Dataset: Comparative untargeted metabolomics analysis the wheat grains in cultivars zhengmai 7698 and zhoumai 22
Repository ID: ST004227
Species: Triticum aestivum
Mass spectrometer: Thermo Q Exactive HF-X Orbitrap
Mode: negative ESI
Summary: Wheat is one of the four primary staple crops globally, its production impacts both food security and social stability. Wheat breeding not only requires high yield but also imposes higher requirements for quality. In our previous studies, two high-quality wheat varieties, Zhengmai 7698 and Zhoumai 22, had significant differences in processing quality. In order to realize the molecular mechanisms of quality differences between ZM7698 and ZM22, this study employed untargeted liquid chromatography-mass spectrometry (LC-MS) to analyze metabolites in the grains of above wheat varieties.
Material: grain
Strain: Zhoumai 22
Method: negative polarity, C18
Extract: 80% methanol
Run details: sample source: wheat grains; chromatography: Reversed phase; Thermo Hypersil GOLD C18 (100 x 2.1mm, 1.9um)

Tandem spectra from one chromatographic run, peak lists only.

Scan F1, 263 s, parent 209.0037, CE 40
(180.9600 23)
(165.0757 18)
(145.0074 100)
(125.0023 46)
(104.9955 62)
(103.9193 15)
(96.9589 24)
(92.9950 34)
(89.0236 19)
(67.8791 14)

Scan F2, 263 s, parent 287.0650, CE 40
(241.0857 100)
(219.0788 63)
(218.9834 45)
(157.0779 88)
(76.9330 24)
(53.0312 23)

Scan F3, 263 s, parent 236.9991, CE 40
(197.0544 63)
(192.9432 71)
(152.9974 98)
(132.9910 64)
(104.9201 100)
(103.9197 96)

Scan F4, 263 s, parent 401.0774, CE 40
(401.0784 12)
(301.0184 10)
(300.9826 18)
(298.3636 11)
(215.8443 100)
(211.7764 8)
(179.2124 11)
(135.0317 15)

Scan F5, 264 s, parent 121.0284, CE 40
(121.0284 100)
(113.9241 6)
(107.0462 5)
(50.0381 5)

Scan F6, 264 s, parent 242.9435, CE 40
(217.0002 13)
(174.9552 100)
(146.9602 77)
(118.9653 16)

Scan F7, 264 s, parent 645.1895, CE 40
(467.2249 52)
(300.9803 100)
(242.0684 50)
(131.0520 46)
(79.1050 41)
(79.0854 50)

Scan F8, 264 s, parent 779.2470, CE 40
(641.3074 52)
(457.0902 63)
(427.8031 55)
(300.9973 100)
(142.8784 53)

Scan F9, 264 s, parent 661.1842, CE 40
(443.0485 10)
(301.0080 24)
(300.9738 18)
(215.9001 100)
(170.0119 12)

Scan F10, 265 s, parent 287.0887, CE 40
(241.0836 100)
(219.0802 60)
(218.9828 30)
(157.0780 62)
(54.8980 18)

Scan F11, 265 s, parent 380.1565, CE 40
(380.1569 63)
(300.9854 31)
(216.0750 100)
(216.0495 27)
(175.9608 12)
(146.0827 24)
(123.0913 12)
(94.0475 11)
(50.9002 10)

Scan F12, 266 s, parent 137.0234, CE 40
(89.5481 50)
(62.3975 100)

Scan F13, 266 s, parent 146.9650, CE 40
(83.2172 73)
(62.4237 100)

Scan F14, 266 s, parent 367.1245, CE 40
(367.1264 100)
(300.9940 80)
(185.0980 35)
(183.1785 39)

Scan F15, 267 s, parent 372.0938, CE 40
(372.0948 100)
(300.9902 40)
(249.0614 95)
(202.1890 18)
(156.1879 17)
(134.9838 26)
(122.0236 97)
(120.8823 18)
(98.0172 19)

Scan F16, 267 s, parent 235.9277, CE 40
(212.2642 43)
(152.9977 100)
(151.0399 53)
(128.1635 44)

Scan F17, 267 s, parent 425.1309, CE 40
(425.1343 27)
(353.4247 13)
(300.9866 37)
(216.1688 100)
(181.1356 11)
(53.9979 10)

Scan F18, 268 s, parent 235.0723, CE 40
(235.0751 100)
(190.9471 31)
(164.1498 31)
(148.0405 52)
(138.9283 44)
(108.9926 30)
(93.0447 31)
(86.9394 28)

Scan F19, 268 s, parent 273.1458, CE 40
(215.5334 100)
(215.5086 20)
(199.7235 10)
(158.9918 10)
(96.8915 11)
(62.3954 9)
(52.8825 8)

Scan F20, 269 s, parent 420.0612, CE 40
(420.0621 57)
(300.9769 20)
(241.0063 10)
(216.0643 100)
(214.2366 10)
(131.0903 9)
(115.8509 8)
(96.9598 41)

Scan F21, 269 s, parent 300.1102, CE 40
(231.9319 21)
(216.8716 100)
(216.8451 68)
(187.9436 40)
(180.0547 21)
(114.1529 19)
(51.0522 19)

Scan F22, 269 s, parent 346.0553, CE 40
(300.9884 20)
(219.4964 22)
(219.4462 100)
(144.2699 18)
(91.2465 15)
(80.8060 19)
(78.9585 77)
(73.5357 18)
(72.3230 19)
(66.2752 17)
(62.3463 25)
(56.5712 16)

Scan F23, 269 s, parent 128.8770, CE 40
(104.8057 48)
(82.3276 47)
(81.1101 64)
(75.4178 66)
(67.6500 51)
(67.4752 51)
(62.4035 100)
(55.0043 46)
(50.8573 44)

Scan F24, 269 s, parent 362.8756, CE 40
(350.1617 81)
(340.7957 78)
(300.9797 89)
(215.0905 85)
(215.0475 100)
(215.0351 78)
(160.1458 73)

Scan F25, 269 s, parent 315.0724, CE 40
(315.0726 100)
(300.9936 10)
(153.0181 29)
(152.0103 52)
(133.0912 6)
(109.0293 23)
(108.0205 53)
(96.8807 5)
(76.9946 6)
(72.9758 6)
(65.0283 6)

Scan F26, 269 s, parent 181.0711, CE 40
(181.0707 33)
(166.0266 6)
(160.9862 3)
(152.9166 10)
(136.9825 100)
(136.9089 16)
(119.0350 3)
(112.9845 53)
(101.0233 15)
(92.9926 42)
(92.9188 25)
(89.0232 12)
(86.9861 5)
(71.0127 14)
(68.9945 6)
(59.0126 12)

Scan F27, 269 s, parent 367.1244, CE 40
(264.1409 43)
(214.9983 100)
(203.1001 56)

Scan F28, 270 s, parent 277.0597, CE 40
(221.5826 100)
(221.5603 67)
(216.5310 67)
(209.6951 47)
(75.6970 38)
(72.3260 36)
(62.0564 31)
(52.3885 38)

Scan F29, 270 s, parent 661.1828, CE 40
(555.8127 10)
(522.1940 12)
(406.9225 10)
(300.9808 27)
(220.0438 10)
(215.9953 20)
(215.9732 100)
(158.9084 9)
(72.0941 9)

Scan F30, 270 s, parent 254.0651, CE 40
(254.0684 100)
(214.7397 32)
(178.0399 25)
(79.6714 26)
(67.9723 24)
(67.3466 24)
(62.4801 37)
(62.4770 32)
(56.2845 24)
